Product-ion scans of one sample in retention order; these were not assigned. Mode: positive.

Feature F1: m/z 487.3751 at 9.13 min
{487.373, 1000}; {455.310, 83}; {408.739, 81}; {359.254, 82}; {310.221, 102}; {253.138, 79}; {225.048, 82}; {176.101, 79}; {175.066, 81}; {171.119, 106}; {171.090, 81}; {169.201, 84}; {167.093, 81}; {166.083, 97}; {155.096, 79}; {149.097, 101}; {107.084, 82}; {93.072, 89}

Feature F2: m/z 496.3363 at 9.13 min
{496.336, 264}; {479.330, 64}; {478.328, 107}; {343.255, 69}; {313.271, 67}; {312.198, 66}; {258.110, 140}; {211.142, 69}; {201.164, 69}; {185.074, 84}; {184.074, 1000}; {172.078, 77}; {166.089, 86}; {165.093, 108}; {125.000, 141}; {120.079, 64}; {107.084, 104}; {104.105, 195}

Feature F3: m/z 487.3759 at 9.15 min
{487.373, 1000}; {477.815, 125}; {421.831, 125}; {384.149, 135}; {345.668, 155}; {315.279, 121}; {313.084, 123}; {309.229, 118}; {285.154, 125}; {267.166, 137}; {258.958, 116}; {235.139, 118}; {204.102, 121}; {182.080, 128}; {167.051, 155}; {133.102, 116}; {107.086, 120}; {60.053, 127}

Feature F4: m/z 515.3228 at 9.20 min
{515.322, 234}; {513.361, 163}; {499.431, 135}; {481.917, 77}; {395.199, 104}; {352.328, 77}; {256.142, 78}; {234.132, 82}; {225.147, 81}; {224.956, 77}; {213.155, 87}; {203.050, 88}; {194.109, 80}; {169.051, 80}; {167.023, 80}; {159.146, 127}; {137.046, 1000}; {107.092, 74}

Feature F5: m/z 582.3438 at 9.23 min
{358.279, 36}; {357.281, 133}; {339.269, 41}; {309.244, 43}; {247.167, 42}; {226.135, 34}; {215.182, 58}; {210.064, 40}; {209.067, 132}; {208.059, 458}; {195.137, 41}; {191.054, 63}; {190.050, 427}; {166.087, 47}; {163.058, 141}; {162.055, 1000}; {146.076, 35}; {116.047, 58}

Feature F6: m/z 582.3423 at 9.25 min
{549.262, 60}; {357.278, 91}; {311.276, 75}; {247.165, 69}; {243.174, 65}; {209.064, 248}; {208.060, 677}; {199.077, 75}; {195.137, 81}; {191.055, 148}; {190.050, 566}; {181.124, 75}; {164.059, 57}; {163.154, 56}; {163.056, 69}; {162.055, 1000}; {146.062, 63}; {133.100, 76}

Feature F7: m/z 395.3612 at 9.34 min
{395.363, 1000}; {393.343, 65}; {352.350, 40}; {351.333, 120}; {347.195, 45}; {336.257, 42}; {311.192, 81}; {300.134, 48}; {292.766, 39}; {271.108, 39}; {185.127, 39}; {166.089, 40}; {165.097, 41}; {157.132, 42}; {154.937, 41}; {145.103, 44}; {125.057, 42}; {124.023, 40}

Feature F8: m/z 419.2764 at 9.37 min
{419.276, 1000}; {385.206, 130}; {360.805, 176}; {359.256, 287}; {312.254, 215}; {243.048, 128}; {233.226, 126}; {221.198, 130}; {176.075, 126}; {165.107, 141}; {161.104, 126}; {149.129, 141}; {145.100, 161}; {142.087, 130}; {135.118, 230}; {133.002, 144}; {123.115, 150}; {119.084, 131}

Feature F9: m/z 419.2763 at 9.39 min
{419.277, 1000}; {400.308, 99}; {399.374, 89}; {360.257, 147}; {359.253, 233}; {339.271, 84}; {313.176, 85}; {301.171, 170}; {294.135, 104}; {255.087, 93}; {203.175, 156}; {165.088, 133}; {162.069, 94}; {149.133, 108}; {144.089, 95}; {121.102, 87}; {109.066, 104}; {108.080, 87}

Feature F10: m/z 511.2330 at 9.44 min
{511.232, 1000}; {453.292, 57}; {453.226, 95}; {452.226, 108}; {449.923, 43}; {410.176, 49}; {366.194, 43}; {323.134, 49}; {304.346, 42}; {271.063, 50}; {233.085, 51}; {232.080, 125}; {231.137, 98}; {190.070, 76}; {185.133, 56}; {172.060, 135}; {144.063, 53}; {135.116, 45}

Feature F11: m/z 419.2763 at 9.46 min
{419.278, 1000}; {400.321, 87}; {359.256, 145}; {343.249, 68}; {343.186, 101}; {331.221, 68}; {316.322, 70}; {253.140, 75}; {234.117, 76}; {230.101, 68}; {226.114, 79}; {224.054, 70}; {203.110, 70}; {175.153, 67}; {159.119, 65}; {149.095, 69}; {145.108, 66}; {137.057, 194}

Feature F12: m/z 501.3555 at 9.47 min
{501.354, 1000}; {499.373, 124}; {469.365, 100}; {441.332, 80}; {441.304, 82}; {418.340, 67}; {408.222, 73}; {347.733, 67}; {336.338, 75}; {224.091, 93}; {201.165, 84}; {200.098, 104}; {197.135, 74}; {181.108, 75}; {178.083, 94}; {159.109, 67}; {137.092, 68}; {107.047, 70}

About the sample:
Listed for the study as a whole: Homo sapiens, Rattus norvegicus
Acquired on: maXis
Preparation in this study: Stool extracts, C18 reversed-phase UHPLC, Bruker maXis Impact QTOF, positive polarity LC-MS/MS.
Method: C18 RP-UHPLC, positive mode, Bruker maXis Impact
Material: stool
Dataset: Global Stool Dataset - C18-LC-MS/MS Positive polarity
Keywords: Stool
MassIVE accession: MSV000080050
